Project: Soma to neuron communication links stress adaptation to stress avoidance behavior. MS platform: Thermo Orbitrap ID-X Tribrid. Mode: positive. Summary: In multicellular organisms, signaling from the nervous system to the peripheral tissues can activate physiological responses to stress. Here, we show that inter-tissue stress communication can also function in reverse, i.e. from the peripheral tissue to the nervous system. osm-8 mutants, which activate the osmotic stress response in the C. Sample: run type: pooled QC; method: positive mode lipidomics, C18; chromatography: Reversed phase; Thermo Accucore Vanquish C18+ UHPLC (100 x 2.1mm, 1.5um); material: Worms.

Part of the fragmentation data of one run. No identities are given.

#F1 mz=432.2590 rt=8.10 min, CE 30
strong (>30%): 339.4420 335.5794 330.7623 201.5426 111.9877 77.8031

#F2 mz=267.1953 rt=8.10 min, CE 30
strong (>30%): 192.5038 173.6773 148.2435 139.0920 83.5766

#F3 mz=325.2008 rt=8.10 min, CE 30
strong (>30%): 222.8514 69.2473 64.1912

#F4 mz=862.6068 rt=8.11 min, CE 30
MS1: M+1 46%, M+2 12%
strong (>30%): 184.0732
weak (<5%): 804.5529

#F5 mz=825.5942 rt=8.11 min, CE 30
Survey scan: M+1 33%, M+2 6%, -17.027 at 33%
strong (>30%): 643.4695 184.0732 146.9816
medium (5-30%): 767.4511 621.4894 185.0765
weak (<5%): 643.6052 487.2231 337.2721

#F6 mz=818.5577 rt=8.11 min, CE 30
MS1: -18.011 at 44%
strong (>30%): 184.0731
medium (5-30%): 222.0138 186.0779 185.0761
weak (<5%): 298.2993 283.1089

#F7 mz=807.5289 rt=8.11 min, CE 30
strong (>30%): 185.0766 184.0732
medium (5-30%): 186.0775 86.0964
weak (<5%): 124.9995

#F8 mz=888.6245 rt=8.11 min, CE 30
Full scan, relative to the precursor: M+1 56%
strong (>30%): 184.0733
medium (5-30%): 622.3727 552.3215 205.1179

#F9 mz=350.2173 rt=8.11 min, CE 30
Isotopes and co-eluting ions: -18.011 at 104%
strong (>30%): 98.5988 89.2492

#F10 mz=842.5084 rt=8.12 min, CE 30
strong (>30%): 184.0731
medium (5-30%): 783.4471 528.7531 162.9548

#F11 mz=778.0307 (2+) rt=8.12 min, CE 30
strong (>30%): 184.0732
medium (5-30%): 718.4536 605.4510 594.4586
weak (<5%): 789.5339 788.5195 729.4487 606.4601 595.4639 572.4697 524.3130

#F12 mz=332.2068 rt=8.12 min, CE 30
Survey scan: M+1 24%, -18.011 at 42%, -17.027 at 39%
strong (>30%): 113.7465 55.0632

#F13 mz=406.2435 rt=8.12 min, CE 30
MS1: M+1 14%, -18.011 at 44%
strong (>30%): 355.3057 260.8726 178.0260 101.0374 53.9015

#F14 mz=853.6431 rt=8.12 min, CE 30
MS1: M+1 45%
strong (>30%): 670.4935 184.0730 146.9822
medium (5-30%): 794.4826 496.2511 461.2050 284.1767 157.9938 157.1139 107.0460

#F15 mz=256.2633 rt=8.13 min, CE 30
strong (>30%): 256.2639
medium (5-30%): 111.0439 91.8812

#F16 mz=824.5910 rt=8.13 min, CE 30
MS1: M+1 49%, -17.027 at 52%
strong (>30%): 184.0732
medium (5-30%): 766.5420

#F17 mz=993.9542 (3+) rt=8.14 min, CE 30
strong (>30%): 993.9581 216.1226
medium (5-30%): 1833.1427 1342.8126 1342.3436 1341.8174 922.5986 816.5132 768.4570 733.8040 533.8328 499.3012 485.2874 325.7210 298.2015 285.1840 284.1858 217.1273

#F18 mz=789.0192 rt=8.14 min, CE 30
strong (>30%): 729.4465 606.4574 605.4540 146.9816
medium (5-30%): 730.4500 583.4713 299.2578 184.0733 86.0963
weak (<5%): 584.4734 487.2231 427.2219 95.0853

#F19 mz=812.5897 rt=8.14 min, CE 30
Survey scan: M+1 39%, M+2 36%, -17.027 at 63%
strong (>30%): 184.0732
medium (5-30%): 754.5456
weak (<5%): 560.5976 372.2475

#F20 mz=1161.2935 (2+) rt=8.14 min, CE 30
strong (>30%): 1063.8010 826.7615 330.2570 226.7854 184.0738

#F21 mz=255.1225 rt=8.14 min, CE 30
strong (>30%): 113.8568 109.8509 98.0336 69.1595 62.8013

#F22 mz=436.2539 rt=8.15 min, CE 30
strong (>30%): 149.0235 111.7959 97.4611
medium (5-30%): 111.7347 95.4103 53.6238

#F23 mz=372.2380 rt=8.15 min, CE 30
strong (>30%): 126.9615 88.1116 64.7490

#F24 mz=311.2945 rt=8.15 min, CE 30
strong (>30%): 262.1094 221.9285 64.9470 51.0113

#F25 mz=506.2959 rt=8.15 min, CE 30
strong (>30%): 167.3653 129.1927 100.5435 88.1119 85.6078 65.9945 63.0970 60.7433

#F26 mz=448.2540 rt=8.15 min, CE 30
strong (>30%): 193.0364 157.0880 96.6575 88.1119 60.7983 58.8795

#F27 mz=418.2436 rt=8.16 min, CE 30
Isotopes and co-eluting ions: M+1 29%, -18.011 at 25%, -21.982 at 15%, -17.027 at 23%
strong (>30%): 235.0480 97.0643 90.9754 88.1121 80.9570

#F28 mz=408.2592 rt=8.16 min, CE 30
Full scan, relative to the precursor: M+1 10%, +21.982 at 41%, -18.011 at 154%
strong (>30%): 343.3234 298.7074 104.8974 64.0523 57.0335 52.9605

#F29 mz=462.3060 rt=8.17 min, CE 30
strong (>30%): 371.1860 314.7474 88.1119 59.0602

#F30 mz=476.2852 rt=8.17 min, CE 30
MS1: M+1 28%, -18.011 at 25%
strong (>30%): 373.4356 365.7456 276.9715 88.1123 74.0963
